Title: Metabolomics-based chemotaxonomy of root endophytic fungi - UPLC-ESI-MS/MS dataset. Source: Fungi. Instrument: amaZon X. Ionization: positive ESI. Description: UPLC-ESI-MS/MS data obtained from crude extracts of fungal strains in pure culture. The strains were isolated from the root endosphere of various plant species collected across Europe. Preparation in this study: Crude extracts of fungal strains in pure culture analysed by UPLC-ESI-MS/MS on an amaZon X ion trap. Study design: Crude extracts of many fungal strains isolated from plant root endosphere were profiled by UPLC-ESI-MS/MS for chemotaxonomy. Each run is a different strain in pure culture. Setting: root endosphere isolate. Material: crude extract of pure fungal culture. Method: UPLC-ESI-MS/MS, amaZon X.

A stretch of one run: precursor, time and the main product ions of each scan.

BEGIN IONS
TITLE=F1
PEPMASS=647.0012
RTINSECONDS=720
231.1435 7
327.1628 7
407.1504 11
411.2264 5
437.1494 31
438.2009 11
439.1733 100
440.1968 18
455.1714 8
457.1415 7
613.1742 6
615.2516 16
616.1974 6
619.2194 9
END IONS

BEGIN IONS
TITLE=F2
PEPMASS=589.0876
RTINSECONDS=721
299.1060 23
321.1270 11
327.1454 11
337.1562 96
338.1639 19
355.1378 7
363.1187 10
379.1508 8
513.2266 24
514.2343 8
545.2330 100
546.2354 27
571.2000 29
572.2291 9
END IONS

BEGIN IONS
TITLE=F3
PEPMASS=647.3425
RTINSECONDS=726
327.1786 7
407.1823 6
437.1737 8
439.1758 100
440.1764 17
441.2249 37
457.1620 8
465.2302 16
533.2136 6
573.2256 5
615.1989 17
616.2335 6
617.2723 20
619.1806 6
END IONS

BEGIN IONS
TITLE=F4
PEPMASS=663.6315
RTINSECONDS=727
381.2075 54
439.1785 76
440.2310 12
441.1896 31
455.1815 98
456.1455 12
457.2790 22
473.1595 19
511.1680 45
547.2523 18
631.2010 100
632.1213 31
635.2771 37
636.3178 13
END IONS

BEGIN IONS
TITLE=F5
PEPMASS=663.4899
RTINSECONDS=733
313.1260 12
381.1535 13
439.1684 100
440.2230 22
441.2516 12
453.1751 12
455.2061 40
456.1813 11
473.1454 9
511.2016 16
629.2172 14
631.2175 43
632.2249 18
635.2225 19
END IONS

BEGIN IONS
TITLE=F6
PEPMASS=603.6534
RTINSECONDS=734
199.0547 7
231.0958 7
299.0949 5
327.1701 12
363.1230 6
367.1550 7
369.2097 5
395.1374 100
396.1523 20
413.1924 20
427.1849 5
571.1823 28
572.2125 9
575.2229 11
END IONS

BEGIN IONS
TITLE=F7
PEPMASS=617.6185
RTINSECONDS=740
313.1762 9
327.1463 100
328.1074 18
349.1488 18
365.1949 53
366.2303 12
391.1600 8
541.2158 20
542.2335 11
573.2562 68
574.2788 14
585.2332 11
599.2560 31
601.2567 10
END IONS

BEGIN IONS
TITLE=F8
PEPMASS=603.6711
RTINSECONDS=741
199.0505 10
231.0528 14
299.0976 10
395.1734 100
396.1693 23
397.1974 40
413.1667 18
453.1671 32
515.1809 14
559.2709 15
571.1578 37
572.2330 14
573.2098 14
585.1791 12
END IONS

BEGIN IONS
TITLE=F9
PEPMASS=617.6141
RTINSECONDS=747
327.1314 98
328.1651 17
349.1594 30
365.1873 100
366.1865 26
391.1784 9
409.1887 18
541.1829 22
573.2600 62
574.2335 29
585.1497 22
599.2189 51
600.2344 17
601.2198 10
END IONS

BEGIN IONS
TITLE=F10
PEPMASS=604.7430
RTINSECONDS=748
199.0063 6
231.0961 8
299.1207 5
327.1298 5
367.1212 6
395.1240 100
396.1497 28
397.1559 18
413.1688 40
414.2349 5
427.1458 5
559.2341 6
571.2321 15
575.1989 6
END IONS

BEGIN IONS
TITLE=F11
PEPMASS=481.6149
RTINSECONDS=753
355.2053 100
356.2559 17
357.2240 86
435.3370 4
439.0898 3
465.2392 5
END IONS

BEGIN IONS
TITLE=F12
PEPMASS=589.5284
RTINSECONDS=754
337.1670 100
338.1841 28
339.1466 55
381.1832 43
393.1692 14
459.3112 15
513.1655 28
515.2731 33
545.2517 89
546.2048 22
547.1864 29
557.2616 15
571.1796 55
573.2623 25
END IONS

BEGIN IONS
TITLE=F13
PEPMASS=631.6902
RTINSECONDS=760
199.0567 5
231.0128 8
327.1612 20
328.1944 5
379.2300 5
391.1088 7
423.1891 100
424.2582 21
425.1447 4
441.1771 23
442.1125 5
599.2041 18
600.1996 12
603.2419 13
END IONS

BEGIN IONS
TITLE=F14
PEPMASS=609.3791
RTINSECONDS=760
203.0689 20
273.1382 66
274.1729 10
291.1958 10
305.1224 76
306.1603 15
327.1460 12
369.1918 24
517.3561 11
527.1740 17
545.2200 100
546.1764 35
577.2028 50
578.2262 20
END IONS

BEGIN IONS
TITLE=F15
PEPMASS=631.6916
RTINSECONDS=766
199.0808 5
231.0778 6
327.1588 17
328.1126 5
391.1128 6
395.2258 5
397.1804 4
423.1883 100
424.2408 24
441.1964 20
455.2007 6
599.2145 19
600.2580 7
603.2264 7
END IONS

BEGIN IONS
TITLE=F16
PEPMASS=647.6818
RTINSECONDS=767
247.0853 7
327.1424 3
411.2267 10
413.2022 14
439.2145 100
440.1913 23
441.1402 4
457.1720 24
458.1352 6
519.2308 15
571.2522 4
615.2112 15
616.2184 5
619.3034 6
END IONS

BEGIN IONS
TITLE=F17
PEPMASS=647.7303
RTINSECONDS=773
327.1912 12
413.1855 8
439.1792 100
440.2041 28
441.1927 24
457.2124 21
459.2419 6
471.1603 7
519.1924 8
603.3080 5
615.2357 53
616.2042 20
617.2397 9
619.2313 12
END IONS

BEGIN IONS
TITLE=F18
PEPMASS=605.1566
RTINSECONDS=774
199.0704 5
231.0839 4
353.2158 13
354.1038 3
365.2109 5
395.1643 9
397.1593 100
398.1711 15
399.2607 3
415.1339 20
416.2022 3
573.2703 5
587.3469 5
END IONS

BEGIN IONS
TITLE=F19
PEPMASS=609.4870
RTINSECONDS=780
203.0696 20
273.1328 38
305.1429 64
327.1633 15
359.1910 21
369.1957 20
499.2478 12
501.2710 12
517.1855 16
527.3112 16
545.2144 100
546.2334 28
577.2040 46
578.1549 17
END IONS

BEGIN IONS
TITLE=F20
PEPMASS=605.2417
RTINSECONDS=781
199.0361 7
327.1970 12
354.2321 6
396.0940 11
397.1338 100
398.2015 24
415.2098 21
416.1998 10
455.2158 21
544.1613 14
563.1708 7
573.2326 18
587.4142 12
603.4178 54
END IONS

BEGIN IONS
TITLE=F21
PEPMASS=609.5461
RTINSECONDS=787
273.1279 43
305.1634 50
310.1315 35
327.1683 36
345.1992 18
359.2046 34
369.1820 26
457.2182 19
517.2406 18
527.2299 20
545.2198 99
546.2312 36
577.2307 100
578.2104 30
END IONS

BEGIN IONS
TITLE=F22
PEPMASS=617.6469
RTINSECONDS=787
327.1870 31
349.1672 12
365.2285 98
366.2087 23
383.2439 7
391.1569 12
409.1843 13
541.2853 41
542.2313 15
573.2821 100
574.2767 30
585.2194 6
599.2092 32
600.2023 12
END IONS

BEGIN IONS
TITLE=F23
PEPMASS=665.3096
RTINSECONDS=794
327.1133 100
328.1302 19
361.1184 23
362.1361 6
415.1671 12
439.1716 100
440.1824 30
441.1801 14
457.1665 41
458.1757 7
475.1881 47
476.2010 8
633.1713 22
634.1861 7
END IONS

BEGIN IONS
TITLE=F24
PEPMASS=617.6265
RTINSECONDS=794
327.1772 31
336.1806 59
341.1676 18
365.2112 100
366.1652 20
367.2285 18
541.2437 31
573.2643 72
574.2545 24
575.2965 15
585.1974 14
599.2268 38
600.3269 22
601.2545 15
END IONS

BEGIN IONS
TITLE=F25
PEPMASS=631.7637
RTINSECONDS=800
199.0055 7
230.0142 4
231.1274 9
327.1231 10
379.1696 4
391.1550 7
423.1915 100
424.1756 22
425.2370 14
441.1699 22
442.2471 5
455.2243 8
599.2300 25
600.2755 7
END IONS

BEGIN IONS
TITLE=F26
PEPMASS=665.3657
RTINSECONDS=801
231.0648 9
327.1312 100
328.1087 25
361.1360 14
439.1990 61
440.1846 24
441.1780 12
455.1841 11
457.1826 25
475.1389 26
551.2067 5
633.1597 13
637.2725 9
645.3731 8
END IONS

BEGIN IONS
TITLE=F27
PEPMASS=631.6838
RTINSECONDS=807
199.0097 7
231.0818 6
327.1547 12
379.2341 7
381.1889 5
423.2096 100
424.2154 25
425.2074 5
441.1875 18
442.1976 6
455.1989 4
599.2319 37
600.2426 13
603.2601 5
END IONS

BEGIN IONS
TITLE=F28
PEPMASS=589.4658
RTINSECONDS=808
327.1196 36
340.3791 15
342.3181 16
364.2577 13
381.2072 20
383.1671 20
392.3574 17
409.2719 19
437.2065 100
438.1593 19
439.1692 73
440.1555 17
557.3428 14
587.5271 13
END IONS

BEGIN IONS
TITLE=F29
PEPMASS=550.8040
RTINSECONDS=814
282.2789 6
294.2421 100
295.2523 22
300.2750 22
532.4731 11
END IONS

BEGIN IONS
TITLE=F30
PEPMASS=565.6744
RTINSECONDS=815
317.2923 5
333.2558 5
341.2972 91
342.3289 15
359.2393 5
385.6649 6
386.2399 12
387.2264 100
387.7024 28
388.1993 15
415.1911 10
507.2139 13
508.3234 4
509.2758 5
END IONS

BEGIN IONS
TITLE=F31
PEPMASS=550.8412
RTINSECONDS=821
282.2390 4
294.2640 100
295.3033 18
296.2894 30
297.3008 7
298.2967 4
300.2589 20
327.1844 4
514.2015 3
532.6257 4
533.3386 3
END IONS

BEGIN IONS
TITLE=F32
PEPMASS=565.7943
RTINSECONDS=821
195.0817 20
239.0117 14
275.2189 17
317.2140 36
318.1935 16
333.2210 88
340.3005 100
341.2944 31
379.2526 18
433.0601 11
434.2578 12
463.3695 13
546.3839 14
549.3290 19
END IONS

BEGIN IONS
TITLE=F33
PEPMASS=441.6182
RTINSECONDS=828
146.0285 43
147.1331 59
172.1110 41
215.2050 66
227.0661 42
233.1995 79
235.1012 54
247.2204 65
300.0547 61
422.2232 100
423.1519 85
423.3815 88
424.3636 51
425.2426 40
END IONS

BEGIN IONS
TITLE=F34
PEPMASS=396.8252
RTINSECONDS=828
241.0563 10
251.2081 22
253.1956 16
269.1715 43
271.2192 29
283.2088 17
293.1625 35
307.2259 16
311.1864 100
312.2588 23
325.2393 28
337.2439 12
377.3253 100
378.3157 30
END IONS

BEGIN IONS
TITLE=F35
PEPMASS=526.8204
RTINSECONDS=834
270.2939 100
271.2688 22
282.3518 5
283.3333 4
300.2457 19
508.5045 7
END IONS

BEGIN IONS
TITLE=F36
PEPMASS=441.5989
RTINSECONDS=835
149.1044 14
154.0583 13
173.1459 11
186.1164 66
198.0122 37
216.0159 13
217.0457 18
218.0995 10
223.1039 12
242.0904 10
300.1964 11
422.2144 100
423.2950 32
424.3834 35
END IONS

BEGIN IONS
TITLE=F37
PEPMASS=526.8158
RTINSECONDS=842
270.2759 100
271.2820 20
282.2385 4
300.2766 20
301.2374 4
508.5214 8
509.4351 5
END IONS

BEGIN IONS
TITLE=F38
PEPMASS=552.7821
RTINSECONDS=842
282.2885 9
296.2935 100
297.2738 12
300.2495 12
301.2122 3
END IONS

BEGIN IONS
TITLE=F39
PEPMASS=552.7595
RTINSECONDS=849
282.2719 6
296.2669 100
297.3354 17
300.2844 20
477.3418 6
534.5273 8
535.2648 6
END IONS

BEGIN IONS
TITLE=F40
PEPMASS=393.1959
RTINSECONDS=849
113.0514 11
149.0088 100
150.0162 14
167.0033 24
259.9710 5
260.2598 4
260.8332 15
261.1244 8
278.9119 31
279.1417 19
279.9653 5
280.1752 6
281.1348 25
375.2876 4
END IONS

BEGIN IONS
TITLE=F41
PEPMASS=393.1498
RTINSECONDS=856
113.1399 8
149.0057 100
149.9868 8
166.9845 25
260.1566 11
260.8023 14
261.3144 6
263.1650 8
267.1132 9
268.1042 8
279.0530 62
281.1618 24
289.1810 9
375.2500 5
END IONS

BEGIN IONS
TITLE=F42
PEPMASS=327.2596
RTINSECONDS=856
131.0757 18
186.2246 38
187.1318 13
191.1505 23
199.0161 100
200.0852 10
213.0636 10
229.0834 10
230.1226 37
231.0555 64
231.1876 11
246.0396 15
295.0818 41
299.0136 10
END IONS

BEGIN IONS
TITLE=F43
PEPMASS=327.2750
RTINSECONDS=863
131.0747 16
163.1627 11
186.2019 68
191.0854 19
199.0361 88
230.0197 31
231.0399 100
232.0268 23
263.1468 10
266.7193 10
282.2792 32
286.1164 11
295.0509 29
312.9493 13
END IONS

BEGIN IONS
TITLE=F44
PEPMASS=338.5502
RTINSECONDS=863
123.1139 9
135.1642 15
149.1538 8
163.1858 10
177.1554 13
191.1519 10
205.1831 11
235.1005 8
303.2766 93
304.2506 19
305.0930 15
306.0640 7
321.3148 100
322.3336 14
END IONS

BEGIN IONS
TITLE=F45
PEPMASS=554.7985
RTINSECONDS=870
282.2823 7
298.3178 100
299.3361 16
300.2990 14
536.4922 6
END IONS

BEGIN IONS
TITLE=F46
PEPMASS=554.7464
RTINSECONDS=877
282.2540 8
296.2122 3
298.3022 100
299.3164 24
300.2815 16
301.2991 4
505.3687 3
521.3212 3
523.4191 7
535.4623 3
536.4895 6
537.3566 9
END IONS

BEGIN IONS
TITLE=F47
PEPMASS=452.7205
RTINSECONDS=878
209.1627 4
226.2461 29
406.3487 8
434.3596 100
435.3390 24
END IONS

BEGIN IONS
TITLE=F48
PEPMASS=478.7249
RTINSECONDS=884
252.3076 20
432.3340 4
442.3672 4
460.3734 100
461.3323 32
END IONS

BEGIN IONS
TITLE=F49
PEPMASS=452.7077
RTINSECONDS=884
209.1347 4
226.2405 34
227.2764 8
406.3629 6
434.3450 100
435.3574 28
436.2854 4
END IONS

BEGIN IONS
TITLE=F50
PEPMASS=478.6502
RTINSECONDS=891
252.2557 21
253.3025 3
460.3790 100
461.3171 30
462.3172 3
END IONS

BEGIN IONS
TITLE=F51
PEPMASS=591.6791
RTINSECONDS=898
199.0385 24
259.0669 100
260.1101 20
327.1428 42
439.1859 27
461.1025 13
486.3200 14
530.2653 15
546.3380 18
547.4036 17
559.2673 33
563.2439 20
564.3923 12
572.2932 12
END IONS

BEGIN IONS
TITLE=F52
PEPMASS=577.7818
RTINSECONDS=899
199.0420 68
231.0448 46
259.0196 12
299.0421 82
327.1525 100
328.1496 28
369.2416 15
387.1771 12
535.3538 21
545.3389 58
546.2999 21
547.2870 13
561.2957 9
575.3503 9
END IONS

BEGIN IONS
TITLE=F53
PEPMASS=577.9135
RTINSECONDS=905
199.0494 41
231.1032 39
259.0851 18
293.1046 9
299.1026 12
311.0900 12
327.1090 74
328.0825 17
329.1280 11
369.2553 22
535.3444 100
545.3459 49
546.3471 16
549.3696 10
END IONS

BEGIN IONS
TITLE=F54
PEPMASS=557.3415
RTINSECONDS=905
233.2361 21
245.0846 71
273.0521 15
289.0537 54
299.3177 22
307.0986 33
343.1480 18
505.2921 15
506.3302 17
523.3412 100
524.3108 36
525.3293 27
539.2885 71
540.2750 30
END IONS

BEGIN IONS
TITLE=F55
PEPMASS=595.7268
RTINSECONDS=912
255.1211 38
256.1918 6
271.0819 21
287.0183 8
313.1517 100
314.2183 15
327.1223 9
328.0623 8
343.1475 4
509.2754 10
537.3389 4
563.2983 4
564.3516 6
579.4146 4
END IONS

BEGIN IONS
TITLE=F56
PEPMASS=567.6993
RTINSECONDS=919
199.0850 12
231.0466 5
255.0779 5
259.0475 100
260.0702 9
311.0247 14
327.1189 25
342.9928 4
415.3479 6
480.1782 4
522.3198 9
535.3090 18
536.3318 6
539.1558 5
END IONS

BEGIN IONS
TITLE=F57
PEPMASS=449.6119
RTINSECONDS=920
172.0931 10
200.0672 100
201.0556 11
202.0795 7
404.3590 22
405.3136 3
END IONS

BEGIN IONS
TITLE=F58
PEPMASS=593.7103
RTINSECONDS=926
199.0533 15
231.0949 8
259.0685 100
260.1310 13
289.2169 8
293.0110 7
311.0536 8
326.8604 8
327.1336 32
343.2386 8
385.0218 9
441.2675 26
561.2859 14
565.3033 27
END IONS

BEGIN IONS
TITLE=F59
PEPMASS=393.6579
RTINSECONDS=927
199.0384 4
211.0880 6
249.1299 6
251.1922 7
267.1364 20
268.1496 100
269.1464 34
283.2077 6
291.1829 5
297.2122 5
309.2067 6
335.2375 18
336.1681 4
375.2514 5
END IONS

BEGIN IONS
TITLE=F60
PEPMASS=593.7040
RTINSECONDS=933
199.0512 14
231.0439 19
259.0236 100
260.0718 11
293.0900 10
311.1349 13
312.1357 3
327.1433 26
343.0491 7
441.3143 11
442.2776 4
561.3333 15
565.2822 7
END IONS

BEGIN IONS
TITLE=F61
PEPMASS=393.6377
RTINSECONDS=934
173.1565 4
199.0677 9
211.1319 8
213.1427 4
223.1610 4
251.1441 8
253.0939 5
267.1229 23
268.1143 100
269.1522 40
270.1349 10
283.2975 5
335.2245 18
375.2421 6
END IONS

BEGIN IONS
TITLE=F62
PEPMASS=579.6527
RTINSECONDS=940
191.0833 9
199.0229 100
199.9581 9
230.0861 7
231.0887 62
297.1403 6
327.1424 92
328.1807 17
389.2173 9
519.3472 12
532.4326 7
547.3492 70
548.3024 11
551.4239 12
END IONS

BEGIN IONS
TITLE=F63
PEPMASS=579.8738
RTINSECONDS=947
191.1120 9
199.0245 39
200.0845 8
231.0567 26
259.0132 19
327.1512 100
328.0804 13
329.2157 11
389.3297 11
532.9386 6
547.3630 40
548.2948 15
549.2380 8
551.2943 17
END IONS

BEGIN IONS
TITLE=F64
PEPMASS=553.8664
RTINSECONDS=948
191.0556 9
199.0377 82
231.0157 28
232.0039 14
259.0067 43
300.3195 9
327.1653 100
328.0650 27
445.2099 17
511.2422 15
521.3048 35
521.7424 9
522.2598 22
523.3116 13
END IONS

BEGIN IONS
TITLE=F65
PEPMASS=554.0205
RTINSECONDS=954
199.0312 32
231.0717 15
245.0267 8
259.1004 9
285.0779 9
313.0961 27
327.1555 42
511.3139 100
512.3356 8
521.3579 22
522.2837 14
523.4121 10
525.3372 8
536.4831 8
END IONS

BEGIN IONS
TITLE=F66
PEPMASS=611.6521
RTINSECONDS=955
199.0445 23
231.0629 17
285.0652 58
285.9982 9
301.0697 100
302.0490 8
313.0898 11
341.1006 12
343.1207 98
344.1082 13
355.0391 7
359.1010 60
360.1093 15
569.4171 8
END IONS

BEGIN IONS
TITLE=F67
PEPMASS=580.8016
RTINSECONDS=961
199.0430 28
231.1119 16
245.0507 6
259.1205 11
326.3271 7
327.1549 100
328.1413 14
535.1438 5
537.3282 32
538.3749 5
547.3412 18
548.3518 5
562.4543 9
564.3644 5
END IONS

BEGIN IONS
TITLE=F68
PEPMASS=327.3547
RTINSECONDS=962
131.0948 18
186.2391 46
191.1525 15
199.0265 100
200.0550 12
213.0692 13
214.9977 10
230.0641 45
231.0935 98
232.0537 13
246.0291 15
295.0793 36
299.1622 20
313.1008 16
END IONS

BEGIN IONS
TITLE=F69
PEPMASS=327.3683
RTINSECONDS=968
131.1163 20
158.9845 10
191.0386 16
199.0190 95
212.9278 11
214.9530 8
229.0390 11
230.0631 55
231.0482 100
232.1641 22
243.0201 8
246.0672 17
295.0510 27
313.0837 12
END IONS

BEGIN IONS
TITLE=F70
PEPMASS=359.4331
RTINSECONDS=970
131.0539 3
199.0325 53
231.0494 33
273.0553 19
274.0652 6
295.0912 14
327.1521 100
328.1521 16
339.2825 3
END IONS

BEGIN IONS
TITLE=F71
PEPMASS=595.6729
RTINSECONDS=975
199.0372 27
231.0990 35
259.0590 100
260.0889 20
293.0854 15
311.0609 20
327.1424 40
343.1024 17
443.2149 26
548.3889 9
563.3039 50
564.3698 10
567.4076 27
568.3395 12
END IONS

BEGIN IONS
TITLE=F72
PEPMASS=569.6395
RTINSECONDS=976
199.0355 17
231.0521 11
245.0667 3
259.0398 100
260.0862 14
293.0828 5
311.1446 7
327.1164 21
328.0841 4
343.1244 4
417.2504 14
537.3325 14
538.2978 5
541.3243 11
END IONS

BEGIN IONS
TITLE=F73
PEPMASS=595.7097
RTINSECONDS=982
199.0392 12
231.1198 10
259.0363 100
260.0994 17
293.0735 15
311.0759 7
327.1182 12
343.0676 5
443.2943 11
563.2714 11
568.4922 4
END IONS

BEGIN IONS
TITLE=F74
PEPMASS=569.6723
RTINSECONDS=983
199.0640 18
231.0633 9
244.9912 4
259.0496 100
260.0911 10
311.0773 7
327.1333 31
343.0742 9
417.1993 14
537.3824 8
541.3185 3
END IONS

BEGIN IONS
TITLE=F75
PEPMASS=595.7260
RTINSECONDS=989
199.0254 22
230.9921 13
259.0429 100
260.0590 17
311.0475 7
312.2185 5
327.1341 52
328.1125 7
343.1213 8
443.2943 15
444.3531 5
455.4287 4
563.3237 24
564.3752 8
END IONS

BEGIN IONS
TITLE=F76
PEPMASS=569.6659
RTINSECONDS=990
199.0786 17
231.0803 11
245.0515 5
259.0667 100
260.1252 13
261.1074 5
273.1134 4
311.1564 6
327.0721 38
328.1578 4
343.1042 10
417.2424 11
537.2802 11
541.4858 5
END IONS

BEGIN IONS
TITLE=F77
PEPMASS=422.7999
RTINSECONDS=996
134.1132 41
135.1382 4
148.1222 12
252.1153 3
296.2461 8
322.2872 11
336.2488 100
337.2479 36
338.2248 6
350.2656 13
351.2898 5
END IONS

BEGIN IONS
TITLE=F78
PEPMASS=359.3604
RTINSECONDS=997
131.1257 4
191.1101 6
199.0266 41
200.0039 4
231.0486 32
273.0558 19
274.0804 5
295.0847 11
327.1241 100
328.1285 23
END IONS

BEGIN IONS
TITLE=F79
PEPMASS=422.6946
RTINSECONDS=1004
134.0936 19
135.1621 3
148.1184 16
296.1915 3
322.2390 7
323.2673 4
336.2237 100
337.2425 33
338.2596 5
350.2726 14
351.2976 7
END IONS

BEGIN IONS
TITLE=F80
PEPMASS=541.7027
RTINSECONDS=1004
191.0232 4
199.0605 20
231.1082 15
273.0442 51
274.0455 8
295.0833 11
327.1349 100
328.1151 18
509.3178 10
513.3533 4
END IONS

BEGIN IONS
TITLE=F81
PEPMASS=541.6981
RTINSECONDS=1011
199.0360 20
200.0766 5
230.0315 4
231.0689 15
273.0662 48
274.0582 6
295.1647 6
327.1212 100
328.1479 10
329.1187 3
510.3699 3
END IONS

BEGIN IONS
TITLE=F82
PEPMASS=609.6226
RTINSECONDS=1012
327.1194 100
328.1709 18
329.1230 4
354.3774 25
354.9932 6
577.4448 3
END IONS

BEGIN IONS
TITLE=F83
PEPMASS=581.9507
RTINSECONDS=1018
191.0141 6
199.0333 51
200.0887 8
231.0621 33
259.1431 20
299.1185 6
327.1154 100
328.1546 19
391.3245 5
549.3123 33
550.1843 7
550.3542 10
551.2679 9
553.4092 12
END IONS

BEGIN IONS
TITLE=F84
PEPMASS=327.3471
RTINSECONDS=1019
131.0970 23
186.1758 24
191.0855 15
199.0278 100
228.9802 9
230.0512 29
231.0476 71
246.1037 14
285.1174 7
292.0979 10
295.0524 40
299.0737 19
309.0348 7
310.2408 10
END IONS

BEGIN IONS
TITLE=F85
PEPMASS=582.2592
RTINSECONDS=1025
191.0540 7
199.0689 25
231.0553 26
244.9797 8
259.0685 100
311.0584 17
327.1134 84
328.1532 10
391.2561 8
535.2375 9
549.3241 28
550.3311 8
551.2850 23
555.3717 8
END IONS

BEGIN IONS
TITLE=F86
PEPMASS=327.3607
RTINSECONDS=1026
131.1132 21
191.0802 21
199.0410 100
200.0628 12
229.0610 9
230.0357 41
231.0277 89
245.9975 10
292.1405 12
293.1064 16
295.1299 43
296.0789 6
299.0370 8
313.1033 13
END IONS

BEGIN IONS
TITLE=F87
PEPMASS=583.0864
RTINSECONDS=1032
199.0230 45
231.0963 20
245.0530 21
259.0069 85
327.1311 100
328.1045 14
539.3585 64
540.3377 43
549.3850 26
550.3458 21
551.2763 17
564.4720 12
565.3116 19
581.1912 18
END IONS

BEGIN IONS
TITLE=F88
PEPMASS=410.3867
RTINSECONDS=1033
134.1428 9
162.1121 29
163.1198 3
190.0605 61
191.0656 6
283.1786 100
284.1696 21
289.0488 21
363.1902 5
END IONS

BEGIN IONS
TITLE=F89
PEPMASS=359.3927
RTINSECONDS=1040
131.0593 3
191.1731 4
199.0542 39
200.0428 4
230.0115 5
231.0546 27
232.1296 4
273.0588 12
295.0881 8
327.1065 100
328.1318 15
END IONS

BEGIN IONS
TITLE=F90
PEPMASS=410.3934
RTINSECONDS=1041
134.1233 9
162.0548 33
163.0408 3
190.0622 64
191.0401 7
283.1787 100
284.1577 19
288.1208 3
289.0285 23
363.2833 3
END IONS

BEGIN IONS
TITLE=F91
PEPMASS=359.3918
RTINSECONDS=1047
131.1265 4
199.0324 49
200.0623 5
230.0781 4
231.1042 24
273.0921 20
274.0188 4
295.0948 10
327.1514 100
328.1581 17
END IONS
